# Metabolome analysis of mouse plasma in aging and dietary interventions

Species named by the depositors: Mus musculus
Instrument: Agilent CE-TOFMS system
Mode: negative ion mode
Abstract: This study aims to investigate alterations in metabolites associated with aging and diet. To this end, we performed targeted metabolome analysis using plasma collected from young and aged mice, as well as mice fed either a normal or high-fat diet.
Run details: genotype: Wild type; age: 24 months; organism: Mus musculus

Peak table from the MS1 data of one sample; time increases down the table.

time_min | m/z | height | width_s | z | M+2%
16.99 | 60.776 | 3.0e3 | 7 | - | -
17.00 | 121.175 | 2.3e3 | 7 | - | -
17.00 | 61.920 | 1.4e3 | 11 | - | -
17.03 | 61.801 | 1.4e3 | 5 | - | -
17.03 | 58.447 | 1.3e3 | 5 | - | -
17.04 | 92.291 | 3.4e3 | 5 | - | -
17.05 | 121.631 | 1.6e3 | 7 | - | -
17.06 | 144.991 | 2.5e3 | 7 | - | -
17.07 | 120.536 | 3.7e3 | 6 | - | -
17.08 | 120.280 | 5.3e3 | 5 | - | -
17.08 | 682.026 | 1.6e3 | 7 | - | -
17.09 | 60.166 | 6.9e3 | 23 | - | -
17.09 | 120.357 | 4.7e3 | 5 | - | -
17.09 | 72.993 | 1.6e3 | 13 | - | -
17.10 | 60.803 | 2.8e3 | 4 | - | -
17.10 | 61.408 | 1.8e3 | 4 | - | -
17.12 | 60.210 | 6.4e3 | 5 | - | -
17.12 | 124.035 | 2.0e3 | 5 | - | -
17.12 | 118.704 | 1.7e3 | 11 | - | -
17.12 | 61.892 | 1.4e3 | 7 | - | -
17.13 | 92.369 | 2.9e3 | 5 | - | -
17.13 | 144.995 | 2.3e3 | 7 | - | -
17.13 | 344.976 | 2.0e3 | 39 | - | -
17.14 | 121.406 | 1.8e3 | 5 | - | -
17.15 | 60.184 | 6.5e3 | 12 | - | -
17.15 | 121.483 | 1.8e3 | 5 | - | -
17.16 | 60.609 | 3.4e3 | 7 | - | -
17.16 | 118.356 | 1.9e3 | 6 | - | -
17.16 | 118.697 | 1.6e3 | 5 | - | -
17.17 | 92.291 | 3.6e3 | 11 | - | -
17.17 | 117.927 | 1.4e3 | 6 | - | -
17.18 | 58.695 | 3.9e3 | 4 | - | -
17.18 | 61.609 | 1.7e3 | 5 | - | -
17.19 | 92.593 | 1.5e3 | 5 | - | -
17.21 | 121.599 | 1.6e3 | 12 | - | -
17.22 | 89.027 | 1.4e3 | 15 | - | -
17.23 | 194.989 | 3.2e3 | 11 | - | -
17.24 | 92.313 | 3.5e3 | 11 | - | -
17.24 | 121.303 | 2.1e3 | 6 | - | -
17.25 | 106.025 | 1.9e3 | 35 | - | -
17.25 | 124.035 | 1.8e3 | 12 | - | -
17.26 | 60.184 | 6.6e3 | 22 | - | -
17.26 | 60.350 | 4.9e3 | 7 | - | -
17.26 | 92.229 | 4.4e3 | 7 | - | -
17.26 | 58.771 | 4.1e3 | 4 | - | -
17.26 | 144.995 | 2.2e3 | 3 | - | -
17.26 | 92.638 | 1.5e3 | 5 | - | -
17.27 | 194.984 | 2.8e3 | 4 | - | -
17.28 | 60.663 | 3.2e3 | 5 | - | -
17.28 | 92.570 | 1.9e3 | 4 | - | -
17.28 | 61.819 | 1.4e3 | 5 | - | -
17.29 | 144.990 | 2.8e3 | 4 | - | -
17.29 | 118.514 | 1.8e3 | 9 | - | -
17.29 | 61.577 | 1.6e3 | 5 | - | -
17.31 | 60.754 | 3.0e3 | 5 | - | -
17.31 | 72.995 | 1.5e3 | 23 | - | -
17.32 | 122.098 | 1.3e3 | 6 | - | -
17.34 | 120.881 | 2.6e3 | 7 | - | -
17.35 | 94.991 | 2.0e3 | 39 | - | -
17.35 | 118.615 | 1.7e3 | 5 | - | -
17.35 | 118.717 | 1.7e3 | 6 | - | -
17.35 | 121.790 | 1.5e3 | 9 | - | -
17.36 | 120.172 | 7.3e3 | 5 | - | -
17.36 | 118.387 | 1.9e3 | 5 | - | -
17.37 | 58.651 | 3.9e3 | 5 | - | -
17.37 | 123.989 | 1.8e3 | 4 | - | -
17.38 | 61.267 | 2.2e3 | 10 | - | -
17.38 | 121.470 | 2.0e3 | 5 | - | -
17.38 | 121.842 | 1.4e3 | 5 | - | -
17.39 | 60.292 | 5.5e3 | 6 | - | -
17.39 | 60.654 | 3.4e3 | 5 | - | -
17.41 | 60.636 | 3.2e3 | 7 | - | -
17.41 | 194.988 | 2.9e3 | 13 | - | -
17.41 | 89.024 | 1.4e3 | 12 | - | -
17.42 | 120.612 | 3.2e3 | 4 | - | -
17.42 | 92.436 | 2.3e3 | 7 | - | -
17.42 | 123.992 | 1.8e3 | 5 | - | -
17.42 | 106.021 | 1.7e3 | 4 | - | -
17.43 | 120.395 | 4.4e3 | 5 | - | -
17.43 | 58.731 | 4.2e3 | 10 | - | -
17.43 | 58.847 | 4.0e3 | 7 | - | -
17.43 | 89.027 | 1.5e3 | 27 | - | -
17.44 | 58.793 | 4.1e3 | 5 | - | -
17.44 | 120.587 | 3.3e3 | 6 | - | -
17.45 | 96.973 | 1.7e3 | 77 | - | -
17.45 | 682.026 | 1.5e3 | 28 | - | -
17.46 | 58.905 | 4.1e3 | 6 | - | -
17.46 | 120.958 | 2.2e3 | 5 | - | -
17.47 | 60.871 | 2.7e3 | 8 | - | -
17.47 | 61.221 | 2.2e3 | 5 | - | -
17.49 | 60.428 | 4.3e3 | 6 | - | -
17.51 | 60.790 | 2.9e3 | 5 | - | -
17.51 | 92.604 | 1.7e3 | 6 | - | -
17.53 | 91.036 | 1.4e3 | 11 | - | -
17.54 | 60.731 | 3.1e3 | 6 | - | -
17.54 | 106.025 | 1.9e3 | 15 | - | -
17.54 | 124.035 | 1.6e3 | 9 | - | -
17.55 | 60.908 | 2.5e3 | 6 | - | -
17.55 | 118.267 | 2.0e3 | 5 | - | -
17.55 | 61.417 | 1.8e3 | 5 | - | -
17.55 | 61.700 | 1.5e3 | 4 | - | -
17.55 | 61.819 | 1.3e3 | 6 | - | -
17.56 | 120.906 | 2.4e3 | 10 | - | -
17.56 | 61.190 | 2.4e3 | 11 | - | -
17.56 | 120.932 | 2.3e3 | 8 | - | -
17.57 | 62.066 | 1.4e3 | 7 | - | -
17.58 | 123.989 | 1.6e3 | 17 | - | -
17.59 | 61.582 | 1.8e3 | 8 | - | -
17.59 | 61.664 | 1.5e3 | 7 | - | -
17.62 | 344.983 | 1.5e3 | 5 | - | -
17.63 | 152.058 | 1.6e3 | 235 | - | -
17.65 | 121.861 | 1.4e3 | 3 | - | -
17.66 | 120.587 | 3.5e3 | 5 | - | -
17.66 | 118.009 | 1.8e3 | 11 | - | -
17.66 | 65.998 | 1.4e3 | 12 | - | -
17.67 | 58.937 | 4.5e3 | 5 | - | -
17.67 | 194.988 | 2.9e3 | 17 | - | -
17.67 | 144.990 | 2.7e3 | 7 | - | -
17.67 | 120.996 | 2.3e3 | 5 | - | -
17.67 | 118.641 | 1.6e3 | 5 | - | -
17.68 | 60.166 | 6.7e3 | 10 | - | -
17.68 | 118.958 | 1.5e3 | 6 | - | -
17.68 | 121.823 | 1.3e3 | 7 | - | -
17.69 | 60.672 | 3.3e3 | 7 | - | -
17.69 | 294.981 | 2.3e3 | 47 | - | -
17.69 | 92.604 | 1.7e3 | 7 | - | -
17.69 | 121.681 | 1.5e3 | 6 | - | -
17.71 | 118.236 | 2.0e3 | 4 | - | -
17.71 | 77.023 | 1.4e3 | 14 | - | -
17.72 | 60.808 | 2.8e3 | 8 | - | -
17.72 | 61.317 | 2.0e3 | 9 | - | -
17.72 | 61.705 | 1.5e3 | 6 | - | -
17.73 | 60.184 | 6.5e3 | 5 | - | -
17.73 | 60.590 | 3.6e3 | 9 | - | -
17.73 | 144.995 | 2.3e3 | 19 | - | -
17.73 | 682.021 | 1.5e3 | 7 | - | -
17.73 | 61.810 | 1.4e3 | 4 | - | -
17.73 | 72.993 | 1.4e3 | 9 | - | -
17.73 | 150.047 | 1.3e3 | 10 | - | -
17.74 | 134.043 | 2.8e3 | 87 | - | -
17.74 | 121.406 | 1.9e3 | 6 | - | -
17.74 | 106.021 | 1.8e3 | 15 | - | -
17.74 | 123.993 | 1.7e3 | 15 | - | -
17.74 | 124.034 | 1.6e3 | 4 | - | -
17.74 | 150.043 | 1.3e3 | 6 | - | -
17.75 | 60.445 | 4.7e3 | 6 | - | -
17.75 | 92.223 | 4.4e3 | 7 | - | -
17.77 | 118.046 | 1.9e3 | 8 | - | -
17.78 | 58.878 | 4.2e3 | 6 | - | -
17.78 | 61.394 | 1.9e3 | 7 | - | -
17.78 | 61.728 | 1.5e3 | 6 | - | -
17.80 | 60.292 | 5.4e3 | 9 | - | -
17.80 | 58.713 | 4.0e3 | 3 | - | -
17.80 | 60.854 | 2.8e3 | 7 | - | -
17.80 | 118.286 | 1.9e3 | 9 | - | -
17.80 | 61.572 | 1.6e3 | 5 | - | -
17.80 | 180.087 | 1.4e3 | 629 | - | -
17.81 | 92.162 | 5.7e3 | 5 | - | -
17.81 | 60.473 | 3.9e3 | 5 | - | -
17.83 | 157.125 | 1.7e3 | 17 | - | -
17.84 | 58.971 | 4.4e3 | 11 | - | -
17.84 | 60.772 | 2.9e3 | 7 | - | -
17.85 | 92.470 | 2.0e3 | 5 | - | -
17.86 | 118.673 | 1.8e3 | 7 | - | -
17.86 | 118.932 | 1.6e3 | 7 | - | -
17.87 | 60.636 | 3.4e3 | 8 | - | -
17.87 | 61.623 | 1.5e3 | 7 | - | -
17.87 | 61.792 | 1.4e3 | 5 | - | -
17.87 | 72.995 | 1.4e3 | 36 | - | -
17.88 | 60.202 | 6.3e3 | 9 | - | -
17.88 | 144.991 | 2.6e3 | 9 | - | -
17.88 | 61.299 | 2.0e3 | 6 | - | -
17.90 | 60.184 | 6.5e3 | 9 | - | -
17.90 | 61.591 | 1.5e3 | 3 | - | -
17.91 | 60.890 | 2.5e3 | 5 | - | -
17.91 | 61.490 | 1.8e3 | 9 | - | -
17.91 | 118.761 | 1.6e3 | 6 | - | -
17.92 | 61.390 | 1.9e3 | 5 | - | -
17.92 | 89.024 | 1.3e3 | 12 | - | -
17.94 | 120.478 | 3.9e3 | 4 | - | -
17.94 | 61.345 | 2.1e3 | 8 | - | -
17.94 | 77.024 | 1.6e3 | 5 | - | -
17.95 | 118.071 | 1.9e3 | 6 | - | -
17.96 | 61.668 | 1.7e3 | 5 | - | -
17.97 | 92.195 | 4.7e3 | 5 | - | -
17.97 | 61.518 | 1.6e3 | 7 | - | -
18.00 | 106.025 | 2.0e3 | 33 | - | -
18.00 | 150.047 | 1.5e3 | 10 | - | -
18.01 | 118.501 | 1.9e3 | 6 | - | -
18.02 | 120.172 | 7.2e3 | 5 | - | -
18.02 | 122.037 | 2.7e3 | 5 | - | -
18.02 | 61.144 | 2.4e3 | 6 | - | -
18.02 | 118.831 | 1.6e3 | 7 | - | -
18.03 | 194.983 | 3.2e3 | 7 | - | -
18.03 | 121.605 | 1.5e3 | 4 | - | -
18.04 | 194.988 | 2.8e3 | 17 | - | -
18.04 | 120.830 | 2.6e3 | 5 | - | -
18.04 | 118.964 | 1.6e3 | 3 | - | -
18.04 | 73.030 | 1.4e3 | 62 | - | -
18.06 | 58.847 | 4.0e3 | 5 | - | -
